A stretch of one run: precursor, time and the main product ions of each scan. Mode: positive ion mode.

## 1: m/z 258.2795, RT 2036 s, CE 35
83.082|9999
85.000|2246
85.908|1544
97.130|9867
99.092|865
113.155|493
198.042|863
199.135|1758
212.118|2008
214.989|535
241.068|2829
249.190|2328

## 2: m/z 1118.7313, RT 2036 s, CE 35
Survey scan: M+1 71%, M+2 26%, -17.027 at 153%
525.281|1582
570.907|3032
668.310|3176
742.061|3420
803.080|4296
862.169|1953
931.449|9999
984.884|5981
1099.905|1462
1100.886|9384

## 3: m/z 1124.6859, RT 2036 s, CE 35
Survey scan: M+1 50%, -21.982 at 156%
995.629|745
1038.604|408
1065.709|2456
1066.630|9999
1106.651|2710

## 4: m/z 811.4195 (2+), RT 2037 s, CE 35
666.180|1257
680.255|4770
680.991|1716
722.782|1285
728.204|807
736.811|9999
737.535|2464
788.290|1736
788.976|809
793.821|676
802.053|508
1066.493|748
1164.492|814
1165.511|1852
1166.576|500
1222.509|792

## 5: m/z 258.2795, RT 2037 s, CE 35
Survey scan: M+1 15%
240.292|9999

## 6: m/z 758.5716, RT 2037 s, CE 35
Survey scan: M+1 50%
281.178|718
341.121|989
379.246|1189
391.251|575
416.332|1357
429.025|1417
441.407|2510
454.151|2203
478.544|3327
496.510|7348
502.428|9999
519.286|739
520.925|1412
567.587|607
573.550|9447
575.731|638
584.731|693
660.149|854
660.880|793
675.993|611
708.881|876
740.247|965

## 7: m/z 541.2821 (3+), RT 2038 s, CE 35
491.387|1044
509.745|785
525.716|630
680.130|482
736.580|9999

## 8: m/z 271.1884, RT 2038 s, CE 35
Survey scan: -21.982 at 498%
131.175|854
137.048|1471
139.048|489
141.066|846
168.954|1005
172.998|676
189.027|575
204.936|1118
206.980|557
211.235|405
229.191|606
230.132|1036
234.230|485
243.127|467
243.741|439
253.160|9999

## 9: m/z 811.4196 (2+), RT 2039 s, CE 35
666.177|1710
666.930|550
680.261|5019
681.001|1720
722.936|1714
727.789|475
728.556|568
736.795|9999
737.453|3545
788.410|2087
789.055|899
793.257|724
794.027|863
802.112|572
1065.427|424
1066.433|1039
1164.414|850
1165.471|2023
1166.472|751
1221.532|538
1222.497|748

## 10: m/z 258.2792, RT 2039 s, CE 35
240.253|9999

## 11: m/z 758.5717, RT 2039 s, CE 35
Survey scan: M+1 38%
281.212|854
341.335|843
478.272|1942
496.383|2097
502.473|9999
503.080|427
548.508|576
573.285|2085
575.525|1010
608.596|1067
617.372|1902
624.190|1210
638.054|508
646.173|420
652.150|966
666.283|677
671.438|486
713.253|2361
741.072|1883
743.911|1323

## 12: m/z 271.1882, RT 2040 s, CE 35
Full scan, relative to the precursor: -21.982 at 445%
111.100|691
135.151|441
143.041|563
159.053|643
161.180|862
165.023|1462
169.110|485
189.199|730
193.090|729
195.194|1454
207.753|1262
215.038|530
235.123|2971
239.211|438
250.815|612
251.826|819
253.052|9999

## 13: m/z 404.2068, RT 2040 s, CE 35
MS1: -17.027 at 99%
156.908|889
183.905|830
220.155|1068
239.046|3418
281.100|709
283.224|1957
298.353|3989
307.264|1426
333.188|2888
335.151|592
348.152|1185
350.834|1850
358.097|530
360.110|2169
362.118|809
376.140|1816
387.211|9999
396.312|1589

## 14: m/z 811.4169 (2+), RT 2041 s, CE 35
666.185|1439
680.240|4885
680.995|1478
722.723|1103
723.417|575
728.023|766
736.764|9999
737.448|3603
788.228|1562
788.918|701
793.613|1158
802.111|521
995.418|442
1065.641|554
1066.466|583
1164.480|947
1165.443|1839
1166.561|472
1222.574|828

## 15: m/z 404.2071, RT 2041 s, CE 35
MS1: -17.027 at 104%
186.882|450
191.165|673
228.965|859
258.157|676
288.351|872
295.326|1144
305.116|958
344.107|548
359.329|1738
372.170|617
382.176|1950
382.949|1380
387.096|9999
396.079|1174

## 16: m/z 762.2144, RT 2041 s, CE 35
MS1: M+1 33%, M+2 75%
308.028|3960
375.925|9999
684.501|676
698.049|408
743.617|893

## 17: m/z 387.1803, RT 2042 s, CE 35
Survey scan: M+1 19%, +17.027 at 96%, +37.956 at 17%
119.054|2966
127.035|3593
137.175|717
145.066|1380
203.052|529
223.112|585
233.031|2187
245.024|1158
263.111|6513
265.126|3408
281.094|9999
369.239|1114
377.824|637

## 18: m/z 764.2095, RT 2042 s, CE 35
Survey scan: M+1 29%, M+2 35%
267.745|433
308.253|584
310.045|4572
376.802|686
377.968|9999
745.547|994

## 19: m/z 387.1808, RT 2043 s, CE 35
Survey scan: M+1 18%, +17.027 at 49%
119.107|3425
127.112|3383
137.073|1072
145.159|1725
203.048|456
233.055|2171
245.085|1748
263.023|5195
265.183|3498
281.087|9999
369.091|1019

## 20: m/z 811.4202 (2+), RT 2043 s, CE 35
666.198|1110
666.846|480
680.313|6640
681.480|462
722.995|1582
728.080|698
736.790|9999
737.484|3300
788.542|2551
793.582|1086
801.801|454
995.393|407
1066.455|801
1164.436|881
1165.519|2184
1166.599|615
1221.461|416
1222.514|978

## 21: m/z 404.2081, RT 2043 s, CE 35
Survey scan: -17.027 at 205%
248.225|407
265.238|1052
276.165|1449
317.210|893
321.997|439
343.683|962
386.992|9999

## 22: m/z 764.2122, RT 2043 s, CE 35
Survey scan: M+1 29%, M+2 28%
267.967|452
310.039|6523
375.995|948
377.815|9999
745.452|662
746.238|412

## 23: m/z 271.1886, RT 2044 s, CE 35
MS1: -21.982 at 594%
109.135|727
172.994|640
197.220|436
212.810|666
214.947|1268
253.170|9999
253.941|696

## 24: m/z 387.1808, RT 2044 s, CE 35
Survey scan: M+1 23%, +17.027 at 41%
119.055|4772
127.041|5039
137.031|941
145.045|2149
203.142|627
223.154|427
232.915|2185
245.126|1203
263.134|6181
265.163|3503
281.113|9999
369.086|2180

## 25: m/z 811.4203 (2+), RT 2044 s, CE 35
666.186|1478
680.206|5190
681.023|1487
723.108|1455
727.893|571
736.781|9999
737.413|2944
738.080|402
788.496|2759
793.570|737
802.101|605
1065.461|402
1066.462|917
1164.547|1064
1165.529|1721
1166.495|455
1222.546|975

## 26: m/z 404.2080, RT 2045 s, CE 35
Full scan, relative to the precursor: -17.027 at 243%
150.918|1885
195.915|926
249.166|682
275.128|2300
288.356|3296
296.300|4314
314.106|3247
317.879|9999
324.209|2176
340.386|2489
347.423|1881
368.275|4760
372.204|2176
387.326|4865
396.418|2834

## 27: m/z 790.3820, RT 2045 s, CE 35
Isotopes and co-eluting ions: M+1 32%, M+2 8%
278.346|2793
456.221|2009
521.284|2064
528.316|6923
530.526|2727
538.458|2571
552.205|1554
583.353|1810
596.518|6020
605.023|2065
606.327|1584
618.180|2268
690.355|2008
692.330|8871
696.317|3178
700.856|3950
707.957|3894
716.236|3371
723.963|3969
730.350|6391
771.742|9999
772.538|3044

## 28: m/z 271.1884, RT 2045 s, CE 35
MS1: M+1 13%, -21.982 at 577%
122.976|2402
127.167|1616
133.107|884
173.156|575
177.025|617
187.226|1017
189.226|1017
209.068|972
210.061|1201
213.234|2851
239.174|490
243.857|1461
253.196|9999
262.177|2041

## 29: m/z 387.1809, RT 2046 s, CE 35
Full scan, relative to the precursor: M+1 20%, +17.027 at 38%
119.134|3259
127.047|4084
137.174|974
145.089|1496
203.071|629
214.867|430
233.014|1653
245.106|1670
263.124|5991
265.184|2998
281.012|9999
369.241|1759

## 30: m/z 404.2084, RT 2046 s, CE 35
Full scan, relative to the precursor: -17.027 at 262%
286.130|536
360.809|412
369.375|845
384.279|417
386.136|2746
387.024|9999
396.024|3152

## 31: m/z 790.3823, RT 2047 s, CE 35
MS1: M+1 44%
476.477|2180
498.457|2846
508.416|1013
538.543|1710
554.546|3025
569.512|1636
590.869|3637
597.924|2800
605.414|2827
646.313|1655
658.607|2093
704.385|1106
713.146|2968
713.846|2873
715.974|9999
716.672|1042
732.360|2793
754.295|3200
759.023|2685
762.426|2949
773.113|3017
776.120|4863

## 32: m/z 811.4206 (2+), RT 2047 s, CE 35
666.253|1608
667.041|426
680.210|5141
680.961|1747
723.008|1572
728.039|660
736.775|9999
737.450|3996
788.492|2478
793.358|646
794.104|885
802.187|487
1065.531|682
1066.525|543
1164.562|1024
1165.479|2436
1166.485|634
1222.499|781

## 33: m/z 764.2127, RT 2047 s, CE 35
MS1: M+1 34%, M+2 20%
309.039|431
310.043|5781
377.244|937
378.017|9999
588.602|439
601.220|633
735.170|435
746.345|466

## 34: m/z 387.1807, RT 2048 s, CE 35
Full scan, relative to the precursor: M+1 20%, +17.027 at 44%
119.124|3171
127.142|4365
137.099|1235
145.034|1548
203.051|419
233.133|1986
245.113|1315
263.104|4973
265.169|2920
281.050|9999
283.216|414
369.224|1803

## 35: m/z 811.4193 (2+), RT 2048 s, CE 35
666.376|1286
680.378|5805
722.865|1263
727.968|607
736.940|9999
737.906|606
788.450|2281
793.694|820
1065.392|425
1066.448|535
1164.559|777
1165.567|1562
1166.586|516
1221.523|400
1222.573|777

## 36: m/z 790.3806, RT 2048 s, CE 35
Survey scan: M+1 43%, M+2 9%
382.040|1219
394.209|1219
402.940|557
466.140|444
476.480|843
505.319|491
519.509|1445
591.554|2043
605.782|1371
628.755|1197
676.486|407
690.240|1894
712.786|4013
716.514|2571
719.668|1422
729.207|1219
753.613|1673
769.648|634
771.799|9999
772.422|4897
773.245|1853

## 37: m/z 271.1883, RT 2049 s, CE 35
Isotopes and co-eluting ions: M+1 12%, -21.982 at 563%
95.052|406
127.108|478
129.172|696
139.008|622
183.086|823
188.841|861
235.092|893
243.001|744
253.117|9999
261.729|1681

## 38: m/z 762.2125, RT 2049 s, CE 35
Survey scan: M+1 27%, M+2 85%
265.976|671
308.055|5556
375.843|9999
553.449|437
576.456|682

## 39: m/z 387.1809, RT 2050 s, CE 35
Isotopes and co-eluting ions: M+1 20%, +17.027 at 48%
119.088|3496
127.078|5024
137.153|991
145.044|980
203.131|657
233.051|1395
245.132|1410
263.044|5800
265.164|3061
280.979|9999
369.164|1108

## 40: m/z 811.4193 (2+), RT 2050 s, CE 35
666.225|1041
679.887|1372
680.530|3498
723.035|1227
728.231|829
736.337|1082
737.012|9999
788.616|1601
793.993|646
1065.455|488
1066.473|525
1164.566|755
1165.474|1554
1166.637|441
1222.459|662

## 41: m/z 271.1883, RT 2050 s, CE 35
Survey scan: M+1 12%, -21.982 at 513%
169.068|1367
199.212|772
225.120|666
229.817|577
234.989|981
243.123|1916
253.134|9999
254.280|1256

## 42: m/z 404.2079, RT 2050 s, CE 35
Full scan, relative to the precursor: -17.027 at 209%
160.916|1839
224.142|513
303.250|468
356.290|607
376.405|1661
387.186|9999
387.838|3620
396.445|1483

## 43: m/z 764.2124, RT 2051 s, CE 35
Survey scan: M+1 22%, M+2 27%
282.270|554
309.981|5576
377.911|9999
416.200|495
530.219|603
553.308|704
588.061|541
617.852|626
662.544|481
686.502|403
746.579|991

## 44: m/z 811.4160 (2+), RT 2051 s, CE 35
666.214|1377
680.231|4768
680.946|1393
722.807|870
723.500|535
728.069|690
736.757|9999
737.480|3361
788.341|1582
789.113|859
793.411|526
794.107|414
802.155|562
1065.476|548
1066.495|687
1164.486|822
1165.505|1842
1166.497|477
1222.449|752

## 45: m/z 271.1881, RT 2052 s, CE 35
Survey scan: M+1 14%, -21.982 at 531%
108.951|992
111.112|723
137.149|2778
139.112|925
143.123|857
148.819|3681
166.900|1261
169.124|1914
178.932|2405
187.033|1166
194.246|2484
197.093|2678
205.084|926
211.047|1499
226.168|1324
229.885|2374
235.145|4255
240.752|3571
243.181|9999

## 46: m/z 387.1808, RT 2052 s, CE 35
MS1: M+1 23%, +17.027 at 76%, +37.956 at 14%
119.119|4216
127.024|3903
137.159|1470
203.007|431
233.086|3337
245.119|1682
263.001|5512
265.130|3567
281.081|9999
355.005|567
369.220|1104

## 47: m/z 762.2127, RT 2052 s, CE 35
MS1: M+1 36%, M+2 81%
308.044|9999
375.878|9457
385.395|518
479.978|747
497.357|481
533.231|724
576.236|1036
593.542|690
628.218|1067
629.277|1103
682.984|470
719.525|554
738.953|1999

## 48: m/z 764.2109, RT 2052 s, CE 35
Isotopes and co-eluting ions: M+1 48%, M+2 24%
268.082|583
309.984|8075
375.900|2272
376.845|1148
377.865|9999
440.324|453
528.294|538
571.449|617
588.615|624
592.063|505
623.972|459
664.360|432
688.690|494
718.831|1122
745.507|1755

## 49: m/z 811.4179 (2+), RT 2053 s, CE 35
666.175|1011
666.948|514
680.226|3996
680.998|1117
722.937|1021
728.131|490
736.938|9999
788.535|1645
793.708|686
1066.495|461
1164.568|754
1165.523|1367
1166.469|566
1222.512|597

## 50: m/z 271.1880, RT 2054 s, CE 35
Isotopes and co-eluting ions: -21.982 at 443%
131.062|505
141.088|1727
151.192|861
169.186|627
199.208|447
207.150|578
215.049|1205
223.163|878
229.251|627
235.171|1046
243.021|945
253.165|9999

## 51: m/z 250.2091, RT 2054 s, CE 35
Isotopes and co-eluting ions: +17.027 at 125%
100.927|591
115.138|1875
116.135|2612
118.041|572
173.059|4126
174.066|9999
175.997|843
222.207|442
232.120|2573
241.067|638

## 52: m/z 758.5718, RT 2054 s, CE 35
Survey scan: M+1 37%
281.113|2619
359.072|912
443.458|427
478.205|7636
496.568|5244
502.329|9779
520.503|2107
573.529|9999
575.667|2123
579.312|634
594.301|1152
603.577|1226
617.979|1128
660.674|1848
676.251|1806
738.984|513

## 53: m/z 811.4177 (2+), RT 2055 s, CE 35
666.167|1269
667.040|595
680.179|4682
680.938|1965
722.779|1351
723.713|443
728.201|806
736.752|9999
737.498|3769
788.529|2263
793.677|1399
1066.512|713
1164.432|710
1165.551|2004
1166.468|576
1222.466|957

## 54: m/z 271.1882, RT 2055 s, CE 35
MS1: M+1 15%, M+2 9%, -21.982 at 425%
128.964|662
143.163|858
147.134|1891
155.201|784
159.192|516
189.026|453
215.266|1744
224.226|821
241.757|915
243.249|2304
253.231|9999

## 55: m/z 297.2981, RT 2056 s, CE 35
127.024|942
151.158|1792
228.865|457
251.115|435
261.138|2607
279.147|9999
280.270|1105
281.156|1482
282.016|1390

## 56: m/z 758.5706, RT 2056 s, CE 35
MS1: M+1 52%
325.352|3767
327.086|3615
444.490|778
473.974|1459
478.431|3686
496.587|1791
502.503|5507
519.885|1191
521.154|1073
573.374|9999
575.662|740
596.374|1385
617.741|1666
626.134|1644
628.412|3266
639.264|1744
643.635|1875
656.506|917
659.639|842
682.026|875
688.752|1048
722.022|940

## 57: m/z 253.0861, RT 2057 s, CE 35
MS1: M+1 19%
103.077|517
151.097|9999
151.956|741
165.138|556
197.078|2147
225.208|794
226.126|596
237.975|1406
239.154|1571

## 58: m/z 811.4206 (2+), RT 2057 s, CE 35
666.236|1339
680.193|4941
680.967|1390
722.840|1179
723.540|505
728.128|793
736.445|1711
737.054|9999
737.905|544
788.456|2671
793.544|991
794.544|403
802.074|401
1066.560|803
1164.493|806
1165.535|2057
1222.557|743

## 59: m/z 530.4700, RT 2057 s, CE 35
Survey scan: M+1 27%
235.231|9999
296.249|9579
297.144|615
357.280|461
366.098|1400
367.324|650
382.161|408
435.020|455
481.025|834
512.207|2082
513.101|605
515.449|842
518.795|580

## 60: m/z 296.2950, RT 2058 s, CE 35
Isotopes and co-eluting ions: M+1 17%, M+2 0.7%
251.017|9999

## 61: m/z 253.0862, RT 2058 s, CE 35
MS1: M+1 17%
129.071|940
151.064|9999
152.091|818
197.043|772
225.079|497
238.138|1537

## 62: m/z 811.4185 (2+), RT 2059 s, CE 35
666.258|1710
671.641|413
680.205|4724
680.887|1880
722.709|1465
723.516|573
728.058|491
736.803|9999
737.475|3669
788.302|1968
788.987|1128
793.283|649
794.014|1389
802.167|492
995.558|402
1065.545|604
1066.454|971
1164.469|880
1165.497|2208
1166.534|850
1222.504|969
1223.517|417

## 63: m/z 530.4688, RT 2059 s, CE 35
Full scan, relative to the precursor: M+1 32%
235.223|9999
296.329|6948
402.370|452
406.227|512
434.775|689
502.378|855
512.242|798
513.149|519
521.243|939

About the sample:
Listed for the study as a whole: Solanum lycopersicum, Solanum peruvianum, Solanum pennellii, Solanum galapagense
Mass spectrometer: LTQ-FT (Thermo Fisher Scientific)
This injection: organism: Solanum habrochaites; tissue: fruit; cultivar: LA1777
Project: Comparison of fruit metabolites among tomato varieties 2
